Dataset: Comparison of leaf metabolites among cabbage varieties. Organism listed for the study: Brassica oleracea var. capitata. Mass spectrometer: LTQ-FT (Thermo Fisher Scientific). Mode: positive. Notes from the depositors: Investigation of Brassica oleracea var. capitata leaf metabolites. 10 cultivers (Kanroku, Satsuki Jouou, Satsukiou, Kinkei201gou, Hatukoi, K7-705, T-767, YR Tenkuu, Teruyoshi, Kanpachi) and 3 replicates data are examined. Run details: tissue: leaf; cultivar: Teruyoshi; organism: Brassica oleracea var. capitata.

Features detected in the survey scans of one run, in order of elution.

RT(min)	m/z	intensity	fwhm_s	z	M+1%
5.78	1101.769	9.4e3	7	1	46
5.78	829.389	8.2e3	11	-	-
5.78	608.274	8.0e3	9	-	-
5.78	818.394	7.6e3	9	2	85
5.78	1080.553	7.6e3	18	-	-
5.78	265.948	7.5e3	7	-	-
5.78	1126.543	6.5e3	11	-	-
5.78	1101.556	6.0e3	9	-	-
5.78	308.997	5.4e3	12	-	-
5.78	1217.520	5.3e3	14	-	-
5.78	1119.658	4.4e3	14	-	-
5.78	308.977	4.2e3	6	-	-
5.78	1123.796	4.1e3	29	1	97
5.78	613.276	3.9e3	25	-	-
5.78	835.412	3.8e3	8	-	-
5.78	306.980	3.4e3	19	-	-
5.78	1123.052	3.2e3	27	-	-
5.80	810.476	3.0e3	25	-	-
5.80	610.319	2.3e3	31	-	-
5.83	267.951	1.0e4	8	-	-
5.83	1139.579	2.6e3	41	-	-
5.99	265.954	1.5e4	8	-	-
6.04	235.179	3.2e4	16	-	-
6.04	1080.889	7.0e3	12	-	-
6.04	1119.769	3.8e3	12	-	-
6.04	821.891	3.5e3	12	-	-
6.04	378.028	2.7e3	30	-	-
6.07	1127.694	2.5e3	16	-	-
6.07	1218.610	2.5e3	25	-	-
6.10	540.611	3.2e4	20	3	104
6.10	1360.761	2.4e4	8	2	190
6.10	1101.632	1.9e4	12	-	-
6.10	311.988	1.5e4	8	-	-
6.10	834.409	1.4e4	6	2	84
6.10	269.948	1.2e4	6	-	-
6.10	1101.767	1.1e4	18	1	51
6.10	611.261	9.1e3	11	-	-
6.10	1080.554	8.4e3	8	-	-
6.10	608.266	6.3e3	16	-	-
6.10	1102.560	6.2e3	8	-	-
6.10	1125.615	5.4e3	28	-	-
6.10	1119.657	5.0e3	8	-	-
6.10	810.823	4.9e3	11	-	-
6.10	810.978	4.8e3	8	-	-
6.10	1103.619	3.8e3	30	-	-
6.12	267.951	2.5e4	12	-	-
6.22	377.041	2.5e4	10	-	-
6.25	191.102	2.9e4	4	-	-
6.25	361.134	1.7e4	8	-	-
6.25	223.530	1.1e4	15	-	-
6.29	249.205	1.6e4	14	-	-
6.29	325.124	1.5e4	8	-	-
6.29	385.092	1.5e4	9	-	-
6.32	361.153	2.9e4	11	-	-
6.32	1140.654	2.3e4	9	-	-
6.32	1043.377	1.7e4	6	-	-
6.35	378.025	2.6e4	19	-	-
6.40	381.069	3.5e4	19	-	-
6.40	707.221	3.1e4	15	-	-
6.40	462.181	2.8e4	17	-	-
6.40	494.147	2.6e4	17	-	-
6.40	476.161	2.5e4	19	-	-
6.44	432.171	3.3e4	17	-	-
6.44	489.186	1.8e4	17	-	-
6.47	543.132	3.2e4	10	-	-
6.47	702.253	3.1e4	15	-	-
6.47	1044.313	2.0e4	14	-	-
6.47	223.534	1.5e4	28	-	-
6.47	702.295	1.1e4	14	-	-
6.50	836.270	3.6e4	14	-	-
6.50	379.038	2.7e4	27	-	-
6.50	264.074	2.5e4	8	-	-
6.50	723.162	2.2e4	17	-	-
6.50	523.187	2.1e4	17	-	-
6.53	249.206	2.5e4	17	-	-
6.53	702.282	2.4e4	10	-	-
6.53	365.105	1.9e4	15	-	-
6.57	475.176	3.4e4	20	-	-
6.57	235.182	2.7e4	11	-	-
6.57	504.176	2.6e4	8	-	-
6.57	738.151	1.5e4	15	-	-
6.57	489.177	1.2e4	22	-	-
6.60	242.086	2.6e4	7	-	-
6.60	415.101	1.7e4	7	-	-
6.63	249.206	3.1e4	32	-	-
6.63	236.184	3.0e4	9	-	-
6.63	302.027	2.0e4	15	-	-
6.63	810.436	7.5e3	20	-	-
6.66	147.076	2.6e4	16	-	-
6.66	811.918	1.8e4	22	-	-
6.66	981.472	1.2e4	20	-	-
6.69	258.110	1.0e4	19	-	-
6.69	377.032	8.9e3	13	-	-
6.69	308.000	8.6e3	13	-	-
6.71	810.398	2.5e4	22	-	-
6.71	810.373	2.4e4	21	2	78
6.71	381.035	2.0e4	16	-	-
6.71	294.264	1.5e4	13	-	-
6.71	818.411	1.1e4	16	-	-
6.74	236.184	2.9e4	8	-	-
6.74	611.286	2.5e4	27	-	-
6.74	263.011	1.6e4	14	-	-
6.74	225.060	1.5e4	8	-	-
6.77	1139.651	3.7e4	43	1	83
6.77	540.611	3.1e4	9	-	-
6.77	147.076	2.4e4	15	-	-
6.77	378.039	2.4e4	38	-	-
6.77	242.083	1.6e4	14	-	-
6.77	625.275	1.3e4	16	-	-
6.77	1101.617	9.2e3	18	-	-
6.81	263.014	2.2e4	13	-	-
6.81	609.302	1.5e4	38	-	-
6.81	242.089	1.4e4	11	-	-
6.81	1123.676	1.4e4	16	-	-
6.81	385.092	1.3e4	9	-	-
6.81	610.211	1.3e4	13	-	-
6.84	1146.754	1.5e4	10	-	-
6.87	540.946	2.3e4	11	-	-
6.87	1120.727	1.7e4	16	-	-
6.87	380.039	5.8e3	10	-	-
6.96	610.262	3.5e4	14	-	-
6.99	380.022	2.6e4	15	-	-
7.04	236.184	3.4e4	22	-	-
7.04	610.273	1.9e4	67	-	-
7.07	1218.771	3.0e4	11	-	-
7.07	460.201	3.0e4	13	-	-
7.16	266.232	2.2e4	13	-	-
7.16	1147.755	1.4e4	49	-	-
7.21	249.206	2.2e4	11	-	-
7.21	382.029	1.5e4	43	-	-
7.26	147.076	1.9e4	25	-	-
7.28	1139.650	2.7e4	49	-	-
7.28	366.285	1.5e4	11	-	-
7.31	1124.679	1.6e4	20	-	-
7.31	195.087	1.4e4	34	-	-
7.37	610.210	1.7e4	80	-	-
7.41	473.071	2.0e4	20	-	-
7.41	325.113	1.4e4	34	-	-
7.41	1141.655	1.0e4	16	-	-
7.44	360.150	2.6e4	22	-	-
7.49	641.269	1.1e4	40	-	-
7.49	223.532	1.0e4	16	-	-
7.52	811.401	1.8e4	45	-	-
7.52	224.185	1.5e4	16	-	-
7.52	410.037	1.3e4	30	-	-
7.52	339.050	1.2e4	23	-	-
7.55	294.263	1.5e4	45	-	-
7.58	469.353	1.8e4	28	-	-
7.61	381.035	1.8e4	43	-	-
7.64	811.376	1.4e4	43	-	-
7.64	242.087	1.3e4	19	-	-
7.67	360.141	6.0e3	23	-	-
7.72	810.899	3.4e4	50	-	-
7.72	198.185	8.6e3	14	-	-
7.75	810.436	1.3e4	81	2	84
7.75	224.185	1.1e4	14	-	-
7.75	1124.679	9.2e3	30	-	-
7.85	324.207	1.3e4	16	-	-
7.88	818.411	1.6e4	39	-	-
7.88	308.000	1.2e4	46	-	-
7.88	224.185	1.1e4	14	-	-
7.88	159.113	1.0e4	32	-	-
7.91	236.184	2.9e4	7	-	-
7.91	309.997	8.0e3	9	-	-
7.91	1118.764	5.6e3	21	-	-
7.99	381.035	1.8e4	30	-	-
7.99	195.087	1.3e4	20	-	-
7.99	1119.645	7.4e3	34	-	-
8.02	198.185	1.0e4	18	-	-
8.05	1102.621	8.4e3	77	-	-
8.19	223.535	8.1e3	20	-	-
8.19	540.604	7.7e3	14	-	-
8.23	159.113	2.0e4	16	-	-
8.26	541.280	8.7e3	16	-	-
8.26	610.296	8.3e3	23	-	-
8.26	198.185	6.8e3	13	-	-
8.29	376.046	1.1e4	240	-	-
8.32	378.039	2.7e4	107	-	-
8.32	391.284	1.1e4	29	-	-
8.35	224.185	1.3e4	27	-	-
8.35	381.035	1.3e4	9	-	-
8.39	210.060	2.0e4	9	-	-
8.39	159.113	1.8e4	37	-	-
8.47	409.018	2.1e4	12	-	-
8.50	381.035	1.7e4	12	-	-
8.50	249.201	5.2e3	28	-	-
8.53	308.091	1.8e4	26	-	-
8.56	437.972	2.8e4	11	-	-
8.59	230.990	1.3e4	33	-	-
8.59	309.997	8.8e3	26	-	-
8.62	402.087	1.8e4	14	-	-
8.62	210.058	1.5e4	31	-	-
8.62	380.041	5.7e3	17	-	-
8.67	409.008	7.2e3	43	-	-
8.67	611.276	6.5e3	12	-	-
8.67	308.084	3.9e3	23	-	-
8.70	906.929	1.5e4	33	-	-
8.70	438.969	7.1e3	17	-	-
8.70	266.236	4.4e3	14	-	-
8.73	437.972	3.2e4	16	-	-
